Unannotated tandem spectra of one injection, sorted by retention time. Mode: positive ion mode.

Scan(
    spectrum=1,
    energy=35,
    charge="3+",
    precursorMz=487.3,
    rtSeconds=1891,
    mz=[204.1,278.7,292.7,316.7,325.6,340.1,357.3,358.2,371.1,374.1,390.3,397.2,401.1,414.9,430.0,438.6,457.3,459.2,467.1,468.3,469.1,470.1,471.3,475.3,486.9,519.3,584.3,632.4,645.4,665.3,674.1,713.4,747.5,828.5,858.4,876.6],
    I=[115,519,148,210,114,111,368,118,137,195,490,233,110,630,117,113,309,117,164,328,865,230,394,141,112,999,613,307,140,112,388,234,719,269,111,253]
)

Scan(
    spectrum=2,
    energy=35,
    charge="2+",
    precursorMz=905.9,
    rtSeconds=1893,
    mz=[447.3,631.4,632.5,633.4,649.4,702.5,706.4,731.3,774.4,775.5,791.4,792.5,793.5,813.3,830.5,859.6,869.4,870.5,874.3,878.7,883.7,887.4,888.2,889.6,982.6,1000.5,1001.5,1018.4,1019.7,1069.5,1087.5,1105.5,1144.4,1162.5,1346.6,1364.8],
    I=[116,159,46,110,75,50,389,90,72,112,76,124,999,142,183,171,93,52,45,57,54,820,778,91,90,504,59,185,167,49,153,65,95,93,86,49]
)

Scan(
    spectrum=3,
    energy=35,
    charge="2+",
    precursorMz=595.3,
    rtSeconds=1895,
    mz=[186.6,204.2,241.2,286.3,303.3,390.4,442.8,443.4,481.1,502.3,519.4,530.4,540.3,549.1,558.4,559.3,572.6,576.4,577.2,578.0,580.1,583.0,585.5,586.5,632.5,671.3,747.0,747.6,800.4,886.6,887.4,904.6,968.3,986.6,1003.7,1043.5],
    I=[36,127,33,121,47,162,35,83,39,447,147,38,38,48,55,37,41,85,279,72,53,34,119,205,117,74,52,413,141,42,58,999,179,113,147,57]
)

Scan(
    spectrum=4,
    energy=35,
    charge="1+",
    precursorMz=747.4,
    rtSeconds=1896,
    mz=[229.0,243.2,303.3,355.3,358.2,372.4,390.4,397.3,412.3,427.2,445.3,481.3,498.2,499.2,501.3,509.1,512.0,519.4,526.4,535.5,544.3,583.3,601.4,614.4,632.5,683.5,701.0,702.4,703.4,711.5,727.1,728.4,729.3,730.5,737.6,738.6],
    I=[107,99,125,66,150,68,584,126,115,421,158,119,136,74,126,68,66,229,367,358,129,106,160,71,828,74,83,85,96,130,67,238,999,641,470,77]
)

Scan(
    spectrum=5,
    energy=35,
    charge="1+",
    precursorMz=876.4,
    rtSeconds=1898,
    mz=[303.3,358.1,390.3,412.7,413.3,469.2,519.5,526.3,538.4,541.4,556.2,627.4,632.5,637.5,655.2,673.6,712.4,747.5,762.1,829.9,839.9,840.6,853.5,858.5,859.5],
    I=[24,25,137,22,48,31,23,43,31,21,43,37,356,44,73,25,30,37,26,22,27,40,24,999,21]
)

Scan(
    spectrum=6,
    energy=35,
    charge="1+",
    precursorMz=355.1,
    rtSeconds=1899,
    mz=[129.2,267.0,269.0,284.9,336.3,337.1,339.2],
    I=[21,999,26,148,55,78,37]
)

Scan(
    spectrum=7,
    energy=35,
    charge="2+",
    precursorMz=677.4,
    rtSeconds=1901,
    mz=[365.3,415.3,461.6,480.3,503.8,517.8,518.7,552.7,555.1,561.4,562.4,563.9,564.5,566.4,575.5,579.3,596.2,604.9,610.0,613.5,618.9,627.9,654.6,659.6,668.4,707.4,775.5,804.5,822.5,874.6,921.5,922.6,989.6,1034.6,1126.6,1149.7],
    I=[96,72,137,184,126,158,72,117,176,100,73,608,57,114,999,303,76,73,327,117,476,112,88,191,235,72,139,75,140,231,399,85,304,446,93,107]
)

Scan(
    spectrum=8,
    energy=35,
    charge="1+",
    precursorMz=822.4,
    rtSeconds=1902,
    mz=[480.2,579.3,694.4,707.5,760.5,804.4],
    I=[33,122,22,34,21,999]
)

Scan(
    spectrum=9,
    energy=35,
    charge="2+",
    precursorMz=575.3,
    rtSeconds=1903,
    mz=[412.0,447.3,460.4,461.3,462.0,468.5,469.5,480.3,495.6,503.2,504.2,504.9,509.8,511.3,517.0,517.8,518.8,519.4,526.0,530.9,539.1,552.7,553.5,556.4,557.2,558.1,561.5,566.5,670.4,707.5,785.4,804.5,822.5,922.6,937.5,1036.6],
    I=[119,120,113,354,455,164,210,220,129,180,115,311,144,262,211,309,673,106,373,134,196,698,207,200,391,162,999,559,158,151,175,109,342,136,214,177]
)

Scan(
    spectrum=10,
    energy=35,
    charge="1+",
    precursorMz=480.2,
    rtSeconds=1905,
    mz=[164.1,181.1,235.0,236.1,237.1,244.0,253.1,265.1,292.2,310.1,334.1,336.2,337.2,352.2,363.3,365.1,381.1,383.3,391.3,407.5,408.4,434.2,435.3,437.2,444.2,445.3,452.2,461.4,462.3,463.3],
    I=[25,28,135,23,71,23,999,26,27,29,186,56,72,779,66,183,222,22,21,34,70,97,155,22,23,66,440,57,478,38]
)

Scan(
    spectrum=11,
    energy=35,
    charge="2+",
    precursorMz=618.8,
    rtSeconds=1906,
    mz=[480.4,495.8,503.7,504.7,505.4,509.1,511.9,517.7,537.5,552.4,554.8,557.7,560.6,561.6,562.4,566.5,569.4,574.3,575.3,578.8,579.5,595.8,600.1,601.1,603.1,604.9,606.5,608.9,609.8,658.5,757.4,794.4,872.6,909.5,921.5,1009.6],
    I=[122,217,313,328,328,144,98,233,116,172,210,158,193,164,129,168,107,144,175,106,151,111,470,586,109,330,132,194,999,173,143,121,226,197,124,172]
)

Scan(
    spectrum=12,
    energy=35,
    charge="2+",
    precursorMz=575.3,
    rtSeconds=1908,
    mz=[447.5,460.5,461.3,462.0,468.4,469.5,480.2,495.6,503.3,504.3,505.1,509.9,511.4,517.0,518.1,518.9,526.0,530.7,539.1,543.7,551.4,552.4,553.2,556.3,557.4,561.4,562.0,566.3,579.3,670.4,707.4,785.5,822.5,922.7,937.7,1036.6],
    I=[193,170,463,573,205,327,277,154,272,250,351,200,286,293,346,919,448,243,245,182,132,360,959,264,672,999,229,623,124,152,169,198,413,165,244,207]
)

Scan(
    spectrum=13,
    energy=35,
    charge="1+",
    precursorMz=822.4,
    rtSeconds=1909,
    mz=[480.2,579.3,707.6,760.5,803.9,804.5],
    I=[35,116,38,21,120,999]
)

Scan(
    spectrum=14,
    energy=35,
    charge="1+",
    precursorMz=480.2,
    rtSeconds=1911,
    mz=[164.0,181.2,235.1,236.1,237.2,244.1,253.2,292.1,334.2,336.2,337.2,352.2,363.1,365.2,381.2,383.3,391.2,408.1,423.3,434.3,435.2,436.3,437.2,444.1,445.3,451.1,452.3,461.5,462.3,463.2,471.5],
    I=[24,24,145,29,74,26,999,23,166,47,76,680,51,212,231,32,32,95,27,105,151,21,36,20,69,29,421,105,512,42,27]
)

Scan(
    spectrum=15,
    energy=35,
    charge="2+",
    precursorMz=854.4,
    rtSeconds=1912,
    mz=[496.3,553.4,558.3,610.4,611.5,627.3,645.4,697.5,698.4,714.4,717.2,726.1,732.4,782.5,783.2,828.2,836.7,837.7,844.5,845.6,901.6,902.6,958.0,958.6,959.6,993.6,1045.7,1046.8,1080.5,1132.7,1133.7,1279.7,1280.7,1336.8,1393.9,1450.9],
    I=[119,161,287,492,84,93,186,712,174,104,121,482,141,326,145,123,697,108,197,91,278,101,93,632,236,187,609,257,149,999,384,202,102,167,109,108]
)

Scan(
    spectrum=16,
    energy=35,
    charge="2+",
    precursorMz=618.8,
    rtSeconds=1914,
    mz=[480.2,496.0,503.2,504.1,505.2,512.9,517.8,537.5,552.2,554.9,557.2,560.3,561.3,562.4,566.3,569.4,571.9,575.5,579.3,587.6,596.1,597.2,598.1,600.0,601.1,602.2,603.9,604.9,608.7,610.0,658.6,757.6,872.6,909.4,1024.6,1034.5],
    I=[92,227,122,205,455,97,88,91,87,137,99,99,92,138,286,98,113,130,240,97,183,92,131,386,432,82,72,153,115,999,94,75,128,83,86,104]
)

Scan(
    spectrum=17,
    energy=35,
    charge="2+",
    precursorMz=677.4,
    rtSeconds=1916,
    mz=[365.2,461.4,462.0,480.3,503.9,505.1,517.9,518.8,553.2,555.0,561.5,563.8,564.6,566.4,575.5,579.3,604.7,610.0,613.5,618.9,628.0,654.7,659.6,668.5,707.5,775.5,804.4,822.5,874.5,921.5,922.6,989.6,1034.6,1035.7,1126.8,1149.7],
    I=[93,86,76,170,129,111,193,71,73,180,108,658,83,120,999,323,111,346,149,507,133,85,252,270,102,117,99,162,204,442,90,296,443,70,86,122]
)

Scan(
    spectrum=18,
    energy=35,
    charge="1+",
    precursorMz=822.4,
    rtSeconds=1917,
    mz=[480.3,579.3,694.4,707.4,760.6,804.5],
    I=[36,100,24,32,24,999]
)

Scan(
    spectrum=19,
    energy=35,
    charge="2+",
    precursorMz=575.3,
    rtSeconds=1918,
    mz=[447.6,461.3,461.9,468.4,469.4,480.3,495.7,503.1,503.9,504.8,510.0,511.5,517.1,518.0,518.8,526.0,530.4,539.2,543.7,552.8,553.5,556.2,557.2,558.2,561.4,562.0,565.5,566.6,670.5,688.3,694.2,707.4,785.4,822.5,937.6,1036.7],
    I=[192,513,504,196,269,247,212,181,156,323,213,487,330,183,751,398,325,277,146,848,259,186,999,233,822,291,283,755,198,186,317,177,189,384,236,178]
)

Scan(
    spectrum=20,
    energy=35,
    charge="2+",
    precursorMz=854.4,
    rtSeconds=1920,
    mz=[553.4,558.5,610.5,645.5,653.5,670.6,697.5,707.7,725.8,732.3,738.6,769.5,782.6,807.5,809.6,810.5,817.2,818.4,827.8,835.8,836.7,837.8,844.4,901.5,958.5,993.6,1045.6,1080.7,1098.6,1114.6,1132.7,1133.6,1279.7,1336.8,1393.9,1450.8],
    I=[126,368,401,221,119,335,631,216,390,137,129,349,394,103,265,114,117,117,141,433,835,212,187,422,843,166,801,141,103,127,999,144,274,167,140,108]
)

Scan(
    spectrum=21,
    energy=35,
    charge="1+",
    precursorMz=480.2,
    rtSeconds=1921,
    mz=[181.2,235.1,237.1,244.2,253.1,278.1,292.3,334.2,335.2,336.3,337.3,343.2,352.2,363.3,365.2,366.3,377.4,381.1,383.2,391.3,407.4,408.2,409.3,434.2,435.2,437.1,437.7,444.3,445.4,451.1,452.2,461.7,462.3,463.2,470.5,471.5],
    I=[25,109,82,25,999,71,36,171,26,39,60,31,794,51,257,28,24,216,25,42,27,84,34,115,142,53,27,47,70,40,468,195,615,95,54,39]
)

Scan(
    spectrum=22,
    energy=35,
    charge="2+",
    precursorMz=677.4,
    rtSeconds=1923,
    mz=[365.2,415.2,461.7,480.3,503.8,504.9,517.9,553.2,554.9,561.4,564.0,566.4,575.4,576.0,579.3,596.2,604.8,610.0,613.5,619.0,628.0,654.6,659.4,660.1,668.5,775.5,804.4,822.5,874.5,921.5,922.6,989.5,1034.6,1035.7,1126.6,1149.7],
    I=[114,74,148,175,155,119,199,89,163,91,679,99,999,110,342,80,108,336,128,560,141,81,146,112,346,130,89,141,242,387,80,335,439,84,100,120]
)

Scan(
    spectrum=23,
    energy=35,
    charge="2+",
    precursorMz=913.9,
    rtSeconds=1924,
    mz=[447.3,665.5,704.6,722.5,774.3,791.6,792.5,800.5,809.5,810.5,859.6,860.4,869.5,882.9,886.6,887.4,891.0,896.1,900.1,904.6,982.5,990.6,1000.4,1001.4,1017.9,1018.6,1035.6,1069.6,1087.5,1105.5,1144.5,1362.7,1380.7,1599.9],
    I=[53,48,25,293,72,128,35,21,999,29,21,29,39,22,40,266,35,383,48,23,59,27,393,24,31,151,113,39,96,83,23,30,25,21]
)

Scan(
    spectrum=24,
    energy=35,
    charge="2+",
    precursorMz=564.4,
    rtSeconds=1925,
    mz=[246.2,253.1,359.4,385.3,442.0,458.4,459.4,461.7,462.3,470.2,496.3,505.3,518.0,521.4,541.6,542.5,544.1,545.7,546.3,547.2,549.4,554.8,555.7,556.5,670.5,671.6,769.6,770.6,807.6,854.6,882.6,883.8,953.7,971.6,981.7,982.7],
    I=[155,39,62,112,67,231,60,74,86,66,75,58,49,72,79,44,98,165,161,85,45,248,365,48,638,170,726,237,56,70,999,299,92,55,746,279]
)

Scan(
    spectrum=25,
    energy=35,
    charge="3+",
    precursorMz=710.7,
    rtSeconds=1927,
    mz=[470.0,500.4,572.4,598.6,608.3,610.9,627.7,633.7,637.5,638.6,639.7,647.4,654.0,676.2,677.3,689.6,692.1,692.9,693.6,696.5,699.2,700.5,701.4,702.2,767.8,776.3,807.2,851.5,857.6,858.4,915.3,941.6,950.0,950.8,958.6,959.3],
    I=[46,114,51,60,48,43,52,52,142,75,613,41,73,63,128,50,134,243,115,78,203,57,66,90,48,92,49,52,102,194,180,60,139,65,908,999]
)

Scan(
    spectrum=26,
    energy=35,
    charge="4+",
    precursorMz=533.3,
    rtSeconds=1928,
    mz=[187.2,215.1,487.1,497.2,500.5,512.8,513.7,515.2,516.2,518.1,523.8,524.7,572.5,633.3,633.9,637.4,639.0,639.7,640.3],
    I=[53,29,27,22,29,22,37,180,54,26,34,62,62,40,44,42,67,999,82]
)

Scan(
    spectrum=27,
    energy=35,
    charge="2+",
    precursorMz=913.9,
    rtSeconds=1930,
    mz=[447.3,647.4,665.4,704.5,722.5,773.5,774.4,781.4,782.5,791.4,792.4,809.5,810.5,859.9,869.4,877.7,882.3,887.4,891.0,894.7,895.5,896.2,900.0,982.5,990.4,999.9,1000.5,1017.9,1018.5,1035.7,1069.5,1087.4,1105.5,1144.5,1362.6,1380.5],
    I=[56,31,46,35,317,33,59,30,44,157,35,999,31,38,36,40,42,279,47,37,77,381,46,50,35,35,393,34,164,118,37,98,113,36,40,33]
)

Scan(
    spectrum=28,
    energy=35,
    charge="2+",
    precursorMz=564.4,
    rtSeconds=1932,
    mz=[246.1,359.3,371.3,385.3,442.0,458.4,459.4,461.7,470.3,496.7,514.2,518.2,521.4,527.9,535.5,536.5,541.2,542.0,544.2,545.9,546.6,547.3,554.3,555.2,556.2,670.5,671.6,769.5,770.6,854.8,882.7,883.7,953.7,971.7,981.7,982.8],
    I=[160,76,61,142,80,248,53,113,69,51,51,51,106,64,58,53,114,59,108,288,200,66,99,294,286,783,213,771,282,89,999,386,138,71,845,382]
)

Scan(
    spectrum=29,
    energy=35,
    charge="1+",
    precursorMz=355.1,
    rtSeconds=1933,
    mz=[267.0,269.0,284.8,336.4,337.1,339.1],
    I=[999,23,161,31,82,58]
)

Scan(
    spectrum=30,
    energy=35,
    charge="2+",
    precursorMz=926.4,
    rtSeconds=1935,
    mz=[447.2,648.4,690.7,747.4,809.4,816.5,817.7,834.5,872.5,873.2,881.3,882.2,885.6,886.5,887.6,889.6,894.2,895.2,898.8,899.7,902.2,903.8,905.4,907.4,908.3,909.2,910.7,911.9,914.0,916.5,917.3,947.6,1000.4,1018.5,1060.6,1087.7],
    I=[174,167,123,269,103,98,92,763,121,172,118,123,86,153,131,85,273,564,109,111,137,514,201,365,999,331,101,142,83,190,299,103,323,86,116,95]
)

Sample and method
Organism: Homo sapiens
Mass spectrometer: Thermo LTQ XL
Run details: fraction: gel slice P; treatment: exercise on treadmill; method: gel loaded with 2ug_Protein; material: sweat; chromatography: Reversed phase; Easy-Spray PepMap 50µm x 150µm, 100Å, 2µm
Project: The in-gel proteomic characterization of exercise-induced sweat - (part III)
